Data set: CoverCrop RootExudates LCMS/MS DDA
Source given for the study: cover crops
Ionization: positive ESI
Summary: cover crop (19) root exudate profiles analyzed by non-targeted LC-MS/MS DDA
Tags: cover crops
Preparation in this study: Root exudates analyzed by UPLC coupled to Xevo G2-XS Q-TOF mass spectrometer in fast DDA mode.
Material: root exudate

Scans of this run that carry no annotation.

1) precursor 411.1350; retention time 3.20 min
90.015 446
151.043 340
152.062 351
169.137 340
203.050 999
209.085 351
213.128 330
222.053 489
231.101 584
233.115 510
244.076 330
248.044 733
276.203 351
282.127 351
292.057 383
309.016 351
309.199 351
318.144 330
323.181 372
330.107 489
336.364 404
393.223 340

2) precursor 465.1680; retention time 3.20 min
100.112 242
102.063 242
147.052 265
215.068 351
231.092 383
249.115 297
274.051 343
277.047 281
291.094 258
294.093 289
305.071 391
315.042 281
321.083 258
322.097 343
329.042 250
378.051 304
380.108 250
406.136 999
407.191 476
407.222 398
421.242 422
448.205 695

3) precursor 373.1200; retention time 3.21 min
72.085 92
114.095 116
121.102 94
132.116 101
145.030 363
145.041 80
155.088 87
169.049 203
177.055 680
177.066 139
195.063 139
204.066 153
204.075 83
215.054 302
222.077 78
222.116 92
273.096 999
274.101 108
274.136 91
326.224 117
355.097 158
357.071 98

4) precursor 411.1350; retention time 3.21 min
127.032 282
138.057 274
140.104 312
164.981 274
202.125 251
203.052 999
217.136 319
221.057 419
229.169 266
231.102 730
260.118 302
260.129 284
266.174 350
272.124 266
291.112 282
294.118 259
294.162 327
298.150 456
351.194 403
356.174 289
374.091 380
411.131 502

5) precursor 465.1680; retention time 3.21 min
134.047 526
142.064 333
142.099 342
147.038 351
174.111 552
184.076 342
208.145 544
209.075 351
276.156 500
285.144 333
303.041 342
322.120 316
359.128 324
367.098 351
404.145 526
407.188 999
411.111 386
419.151 368
422.120 605
430.155 324
431.208 316
448.231 570

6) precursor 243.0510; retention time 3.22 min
86.103 126
98.095 84
103.059 108
107.045 103
119.093 158
121.029 213
121.037 142
130.085 95
141.072 234
148.041 95
149.023 508
152.052 95
159.083 87
160.113 118
168.058 100
169.073 192
170.095 82
172.074 130
172.908 95
197.060 209
197.068 151
215.071 999

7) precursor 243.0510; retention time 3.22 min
83.084 80
91.057 205
97.105 165
98.064 129
98.102 83
111.048 80
117.073 105
121.031 490
131.048 140
136.077 100
141.070 112
144.085 76
149.025 999
153.075 96
169.062 170
172.057 85
187.041 76
189.036 85
198.057 96
198.091 178
215.071 874
216.067 79

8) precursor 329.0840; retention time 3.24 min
91.058 329
129.068 222
132.067 284
135.100 346
136.084 309
137.074 636
168.088 228
168.102 482
205.113 265
216.029 315
229.075 370
240.123 377
266.095 475
278.963 303
286.100 247
311.167 395
311.189 381
311.214 537
314.079 637
314.094 999
315.084 418
315.097 348

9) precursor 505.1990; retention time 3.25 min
111.064 94
127.039 82
177.052 155
217.056 75
254.107 99
261.045 71
274.112 143
274.137 73
288.141 65
332.058 92
333.079 999
333.101 112
335.097 101
343.126 333
343.148 113
345.221 243
360.034 69
376.154 71
381.141 69
388.823 78
446.680 90
489.023 76

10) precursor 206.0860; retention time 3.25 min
81.036 84
84.958 81
91.051 315
91.059 201
94.075 120
96.046 212
97.030 218
115.054 143
117.076 98
118.067 126
120.076 106
124.040 935
125.044 106
125.078 118
134.062 143
137.025 999
138.032 90
146.060 84
147.069 116
147.082 189
162.118 82
176.111 104

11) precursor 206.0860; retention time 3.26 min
82.003 77
84.967 54
91.053 176
93.989 53
96.046 187
96.050 91
97.029 93
104.020 57
105.073 94
105.079 96
108.047 124
121.034 93
123.054 83
124.037 402
124.046 280
125.053 58
135.048 61
137.025 999
146.057 83
147.080 105
165.150 61
174.134 56

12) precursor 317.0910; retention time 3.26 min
100.112 546
104.108 127
111.055 999
111.063 145
126.133 136
135.087 156
138.086 225
147.040 118
149.031 185
173.965 133
183.085 179
188.146 121
188.997 204
189.008 603
196.994 170
200.066 136
217.103 508
233.963 130
238.216 179
259.115 297
259.132 240
272.052 167

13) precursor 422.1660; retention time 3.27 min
86.099 106
97.037 93
104.104 281
104.110 138
120.041 50
146.984 137
191.066 608
191.077 220
213.127 74
217.109 70
217.154 51
219.024 72
225.137 52
233.028 599
239.133 157
265.127 79
286.993 55
311.120 69
362.064 51
363.120 999
364.114 59
405.210 53

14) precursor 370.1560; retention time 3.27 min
100.120 98
111.046 119
112.080 84
114.095 148
126.057 92
128.066 109
128.072 64
154.049 53
182.153 132
182.161 57
208.134 842
209.134 102
209.164 72
210.147 999
210.158 151
226.141 223
226.150 174
227.178 91
244.207 83
249.057 59
295.070 90
353.154 96

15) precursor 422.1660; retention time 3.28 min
104.107 320
119.056 90
148.067 148
158.031 99
175.081 143
191.040 141
191.069 999
191.081 165
198.069 139
220.069 108
233.025 984
239.132 366
244.015 99
255.115 161
261.128 108
271.054 101
281.081 95
319.083 97
351.201 139
363.120 876
368.169 101
393.247 180

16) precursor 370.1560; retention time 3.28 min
100.083 90
100.110 46
100.117 102
111.052 67
114.091 36
115.058 34
126.092 51
128.071 106
129.045 39
152.075 68
156.076 85
182.155 189
182.168 40
208.136 183
209.165 117
210.103 35
210.151 999
210.162 173
227.175 94
228.162 35
352.191 42
370.153 53

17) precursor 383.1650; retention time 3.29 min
100.113 97
130.043 104
130.051 371
138.056 137
142.050 80
152.116 91
156.067 344
161.068 194
161.082 81
162.068 104
164.110 69
166.125 150
168.135 206
168.149 68
204.078 89
208.077 70
212.130 999
213.128 80
213.143 86
261.168 134
262.159 97
383.165 70

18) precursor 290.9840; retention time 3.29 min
121.073 60
136.075 176
146.091 172
146.100 62
147.052 47
162.018 64
164.073 47
165.017 76
173.023 999
174.025 79
192.065 84
192.098 107
204.068 49
208.112 108
210.067 57
210.113 105
229.015 589
230.023 94
246.051 68
246.172 57
255.070 60
274.186 160

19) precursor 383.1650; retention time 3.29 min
85.029 64
96.047 92
100.115 186
100.122 75
121.041 64
130.051 470
134.060 96
138.062 141
138.069 77
142.052 95
149.075 67
156.070 146
161.072 120
162.069 257
166.116 138
166.123 257
168.136 266
204.078 137
212.129 999
213.129 141
292.164 72
383.167 109

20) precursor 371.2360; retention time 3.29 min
100.111 62
103.039 44
111.043 91
111.049 37
112.118 49
128.070 132
140.072 40
147.045 61
164.159 31
182.150 89
182.158 95
183.160 57
192.137 35
209.166 51
210.149 999
211.150 63
227.182 122
228.038 49
228.162 38
244.203 115
336.233 35
337.224 36

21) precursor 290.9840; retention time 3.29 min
91.059 136
111.063 103
122.077 111
129.039 149
136.076 263
145.031 245
146.062 129
146.095 639
146.107 303
164.076 327
173.025 999
175.130 111
191.039 121
192.100 142
209.088 113
210.074 237
229.009 293
229.016 659
233.097 113
233.148 136
263.068 121
263.080 113

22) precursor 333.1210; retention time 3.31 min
135.078 90
139.075 208
145.081 92
150.098 118
162.071 86
163.069 118
163.080 111
163.092 104
190.083 134
199.083 92
204.980 999
204.988 390
205.985 114
208.139 109
210.101 98
216.062 96
222.997 96
226.098 176
247.048 82
252.095 162
293.103 86
316.186 126

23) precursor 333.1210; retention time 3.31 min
56.968 57
85.065 51
96.051 52
101.073 49
127.075 65
132.078 62
139.074 62
145.082 48
160.989 62
163.070 62
163.082 81
195.142 81
201.067 91
201.142 53
204.982 999
205.988 77
251.149 56
252.095 111
260.123 62
271.157 63
293.099 76
303.108 80

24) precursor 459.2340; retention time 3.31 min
108.083 543
172.068 230
172.080 275
176.031 166
182.050 630
190.126 419
208.030 999
209.033 287
229.073 180
234.020 132
248.053 158
268.151 163
286.168 293
289.130 138
300.100 152
327.082 134
327.095 215
342.154 177
345.158 155
347.065 152
363.135 166
399.087 141

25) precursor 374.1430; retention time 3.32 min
108.090 58
110.098 72
120.080 54
120.087 51
138.094 389
144.045 69
165.103 419
166.110 47
172.037 106
172.046 98
190.045 90
190.058 140
204.065 937
204.077 159
205.065 104
219.158 55
273.099 261
300.135 999
301.134 100
301.153 64
342.145 86
356.163 84

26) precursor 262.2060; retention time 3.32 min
67.054 229
67.059 190
74.062 135
81.070 553
95.090 226
105.072 139
106.073 167
109.101 149
116.115 149
117.077 283
134.071 144
139.044 159
152.970 131
170.054 175
170.163 137
184.171 131
187.013 147
199.094 172
226.214 800
226.222 999
235.186 162
244.229 260

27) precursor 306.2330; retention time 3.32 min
81.069 70
88.076 135
95.085 53
102.093 91
106.088 113
109.102 57
118.086 184
125.102 48
132.077 34
149.026 41
163.070 63
178.089 46
180.961 58
206.085 194
224.091 283
228.201 41
244.225 56
252.241 80
270.242 758
271.246 123
288.256 999
289.258 160

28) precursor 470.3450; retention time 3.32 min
114.089 479
155.042 470
172.077 428
184.076 564
210.155 529
213.195 756
226.189 453
227.175 999
228.158 680
261.128 621
263.078 420
297.099 546
302.144 596
305.145 445
309.225 462
343.306 814
354.241 806
364.186 613
388.164 470
389.141 445
407.181 495
435.340 571

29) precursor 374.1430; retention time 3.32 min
91.052 78
138.091 304
165.100 221
165.112 171
172.043 98
190.046 126
204.068 967
204.982 179
205.073 148
211.076 79
215.056 89
220.957 95
223.090 107
262.045 82
272.135 96
272.145 82
273.099 238
279.178 97
300.133 999
301.140 83
321.192 86
356.165 83

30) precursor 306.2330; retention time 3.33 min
88.081 66
95.084 64
101.001 65
106.092 62
109.107 64
118.087 217
149.021 85
160.075 110
181.082 56
206.079 100
207.081 72
224.092 332
224.102 73
226.218 99
244.234 66
252.228 79
270.246 905
271.034 65
271.245 94
288.255 999
289.253 101
289.264 54

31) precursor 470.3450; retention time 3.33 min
104.108 664
114.094 447
124.997 336
127.039 321
143.090 358
172.069 477
199.961 321
210.085 678
217.026 321
265.124 373
287.074 358
299.188 522
309.178 455
322.250 549
336.231 343
343.302 500
357.291 425
373.162 619
404.202 529
410.232 410
453.346 999
454.223 432

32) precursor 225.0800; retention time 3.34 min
91.055 80
95.067 113
96.070 452
101.951 87
105.070 106
108.044 90
108.084 111
109.080 183
110.091 73
114.059 78
124.038 94
124.896 151
126.068 92
150.117 165
151.044 73
162.101 94
165.080 78
169.089 113
179.157 145
198.092 82
207.150 999
210.099 192

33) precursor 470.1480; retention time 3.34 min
70.079 186
100.114 181
104.110 204
171.087 296
183.093 181
198.083 186
209.179 208
221.169 248
294.987 429
296.002 186
344.047 204
345.099 234
354.170 208
357.291 345
374.152 188
387.995 265
388.984 239
393.168 186
407.191 261
449.721 204
452.226 183
453.354 999

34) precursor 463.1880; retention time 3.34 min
127.044 213
130.048 227
141.093 193
160.055 198
167.072 504
181.079 242
190.124 227
191.073 384
208.056 257
222.085 301
228.108 247
237.095 376
241.103 262
255.151 208
270.183 222
284.051 232
317.174 218
321.129 321
405.258 301
423.100 277
446.201 292
463.182 999

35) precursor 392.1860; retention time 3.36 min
105.040 500
110.063 488
120.086 569
145.110 662
147.045 477
153.092 442
163.081 732
201.057 523
207.076 626
221.124 569
222.118 523
230.102 477
232.111 477
238.044 627
249.177 883
258.161 860
265.149 604
304.118 465
309.143 999
375.191 477
375.238 511
376.208 581

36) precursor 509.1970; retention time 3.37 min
104.101 686
104.109 999
105.063 655
143.121 369
152.046 332
184.082 350
211.145 397
232.065 461
299.081 415
326.091 332
336.403 608
350.989 378
352.437 434
362.173 341
372.135 332
375.195 341
420.281 341
450.227 601
472.219 387
482.279 747
491.311 387
492.205 823

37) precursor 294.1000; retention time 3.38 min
94.067 105
100.112 117
122.101 110
124.057 94
125.060 84
129.075 82
145.084 88
146.062 162
147.045 86
149.022 999
149.065 89
149.075 274
150.026 92
152.070 84
194.110 96
212.130 96
213.086 84
223.136 86
249.168 102
251.151 102
266.116 92
276.163 116

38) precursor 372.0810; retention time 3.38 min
91.052 204
91.058 533
101.042 43
103.041 307
114.092 410
114.103 80
115.097 52
119.049 183
121.090 54
123.087 54
135.045 123
145.096 59
146.056 45
147.045 999
148.048 51
149.140 57
164.071 69
173.025 46
227.176 115
227.186 48
280.159 55
314.226 45

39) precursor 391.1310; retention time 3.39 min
111.043 299
120.078 346
135.079 307
155.014 283
159.102 417
172.081 354
193.016 330
200.097 307
216.140 346
222.122 283
228.966 283
232.024 354
256.083 999
257.078 291
259.107 346
267.169 378
286.201 330
305.161 338
310.125 291
312.168 346
331.209 535
346.181 322

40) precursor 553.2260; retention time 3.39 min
94.074 550
99.059 775
134.049 550
157.050 530
167.116 632
184.072 795
185.132 877
190.053 550
199.111 632
203.141 897
205.069 591
250.123 999
366.958 571
374.039 571
388.198 591
395.050 877
415.211 734
415.304 571
433.704 571
465.060 734
471.011 591
535.197 550

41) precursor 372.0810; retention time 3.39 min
91.054 753
92.059 61
103.040 232
103.049 68
107.049 54
114.092 467
118.066 56
119.047 118
119.055 108
121.065 62
131.121 58
135.045 124
147.040 361
147.047 999
148.046 62
153.048 58
164.073 246
207.132 75
227.170 119
227.182 155
263.171 68
355.217 57

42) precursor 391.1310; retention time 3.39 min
107.049 822
120.086 428
127.040 407
130.060 457
148.082 607
151.055 350
196.099 293
199.099 564
213.141 486
217.097 307
217.108 999
218.045 400
218.818 350
241.081 693
257.081 364
262.161 307
271.112 429
301.073 271
310.110 400
310.130 400
319.104 279
391.130 551

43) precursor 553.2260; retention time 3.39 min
103.064 599
130.070 457
172.066 599
182.119 457
227.148 473
229.080 536
271.981 473
279.977 552
285.168 473
285.247 741
290.059 710
297.065 757
309.210 473
333.147 820
345.183 993
348.164 999
392.048 993
417.158 662
435.191 615
473.073 505
483.167 505
518.033 521

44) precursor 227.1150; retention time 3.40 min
79.053 34
81.070 49
82.030 51
82.037 56
82.067 77
91.051 42
92.066 47
97.041 999
98.043 46
100.039 115
109.102 30
124.109 38
128.032 125
128.041 65
142.059 36
167.120 40
181.078 85

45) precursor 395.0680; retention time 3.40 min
125.066 93
173.059 66
203.048 69
207.086 52
208.064 46
211.071 84
223.052 76
233.052 60
243.084 63
245.065 200
250.068 92
266.071 49
271.047 92
278.065 140
289.055 999
290.065 68
313.108 49
314.183 55
335.125 48
351.101 112
377.063 47
378.251 49

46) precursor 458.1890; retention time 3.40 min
86.099 108
103.056 58
104.103 140
104.110 612
155.048 86
172.075 71
184.076 999
191.081 74
197.096 55
201.132 63
210.051 74
217.124 69
222.064 58
228.171 53
239.109 58
278.122 89
299.153 77
333.051 66
368.122 115
414.191 79
440.102 73
458.186 98

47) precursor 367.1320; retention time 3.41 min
112.077 586
112.121 480
120.056 386
125.029 400
161.097 426
164.048 879
165.031 440
181.050 599
203.081 573
215.052 999
221.083 400
254.143 413
258.094 533
259.097 573
260.123 679
274.067 400
286.090 559
322.246 586
332.150 480
349.122 599
350.059 400
350.159 759

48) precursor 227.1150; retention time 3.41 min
79.055 54
82.029 65
83.084 41
91.050 44
97.040 999
97.048 174
98.042 45
100.041 128
111.056 35
128.033 159
128.043 51
153.080 36
167.118 54
181.078 105
181.089 34

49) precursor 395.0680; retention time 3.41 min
107.061 55
141.112 59
164.099 49
215.126 50
219.089 44
223.161 46
243.085 72
245.062 172
250.072 44
262.073 41
266.177 60
267.198 174
278.064 73
278.084 61
289.053 999
290.054 60
305.149 67
318.067 45
345.080 46
359.155 47
378.179 41
378.220 41

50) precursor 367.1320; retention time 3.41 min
84.049 511
95.052 523
104.103 737
104.112 571
115.053 583
121.073 550
125.105 523
134.097 630
167.913 606
184.093 915
185.173 606
191.071 714
224.138 714
239.183 785
272.108 523
279.153 963
281.150 749
282.150 891
283.091 749
285.158 595
326.077 963
349.177 999

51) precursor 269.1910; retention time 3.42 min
81.071 208
82.032 113
83.084 190
91.060 195
93.076 163
107.089 144
108.082 113
109.100 623
109.108 584
121.083 127
124.040 122
124.116 185
125.100 130
131.091 142
134.107 120
140.067 120
152.109 999
153.089 261
153.099 180
170.116 758
187.143 260
233.171 310

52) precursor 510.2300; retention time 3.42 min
61.079 126
85.038 143
104.104 483
104.112 999
127.040 133
184.076 523
185.083 123
248.098 172
265.089 126
280.127 149
304.046 126
315.122 149
324.132 133
335.100 133
338.033 188
346.109 165
392.215 140
400.217 214
450.222 149
451.256 211
475.041 146
492.245 214

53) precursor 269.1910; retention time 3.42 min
69.054 170
107.081 154
109.102 999
109.110 430
110.103 167
111.040 134
111.083 153
123.079 157
124.082 340
125.100 310
128.028 137
128.036 198
138.057 304
149.024 177
151.084 167
153.093 206
170.119 387
187.148 147
191.070 340
208.037 210
223.070 194
252.168 140

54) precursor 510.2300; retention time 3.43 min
83.089 243
100.122 306
104.109 712
166.086 211
184.076 944
189.092 280
226.075 359
258.108 222
261.092 227
305.225 206
327.232 237
355.094 211
371.261 227
377.209 243
386.965 475
393.097 211
450.220 459
451.181 232
451.232 353
452.237 258
480.285 206
510.236 999

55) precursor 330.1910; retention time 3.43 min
95.089 203
112.114 190
121.029 138
146.110 89
151.086 99
169.145 119
178.127 86
183.142 126
189.064 96
193.087 93
201.147 121
205.018 103
212.111 105
220.162 86
230.094 117
243.036 79
248.058 93
248.076 78
248.089 99
248.130 999
249.135 245
255.132 81

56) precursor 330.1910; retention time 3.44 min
84.085 148
93.067 155
95.087 496
114.099 118
115.056 295
121.033 384
126.093 113
128.111 162
155.018 139
155.075 154
185.080 103
185.164 119
196.101 119
197.101 134
219.103 254
221.020 160
230.079 198
230.112 191
230.126 103
243.038 119
248.130 999
249.142 293

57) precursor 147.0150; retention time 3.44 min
65.038 160
77.037 109
79.054 128
91.054 999
91.058 564
93.028 53
94.072 67
101.041 117
103.052 64
115.057 232
117.059 109
119.060 53
119.081 173
120.007 64
120.087 109
127.057 53
127.066 80
129.033 80
131.059 226
132.058 83
132.063 192
133.052 53

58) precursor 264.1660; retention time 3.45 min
81.072 73
83.087 176
93.071 67
103.055 50
112.113 999
113.115 36
120.084 55
121.100 47
123.057 45
131.079 43
133.103 46
136.077 105
136.929 37
162.062 44
162.099 41
164.041 63
165.024 67
183.078 70
183.090 45
187.081 41
205.092 38
264.165 40

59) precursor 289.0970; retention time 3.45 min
65.043 84
82.067 123
88.041 82
104.107 97
111.028 93
117.046 80
118.092 113
127.044 87
135.055 83
135.062 82
153.064 158
155.082 999
156.089 112
168.071 102
187.044 153
207.051 154
207.063 88
208.095 128
208.105 259
218.034 175
243.053 80
261.099 123

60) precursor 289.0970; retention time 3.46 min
91.054 94
107.057 220
111.059 94
131.093 130
135.054 92
153.074 96
155.082 999
156.082 137
156.093 113
158.068 118
161.083 116
162.097 267
170.123 103
172.028 90
178.906 92
189.105 105
199.112 128
208.097 150
208.107 102
213.120 96
216.105 94
231.123 120
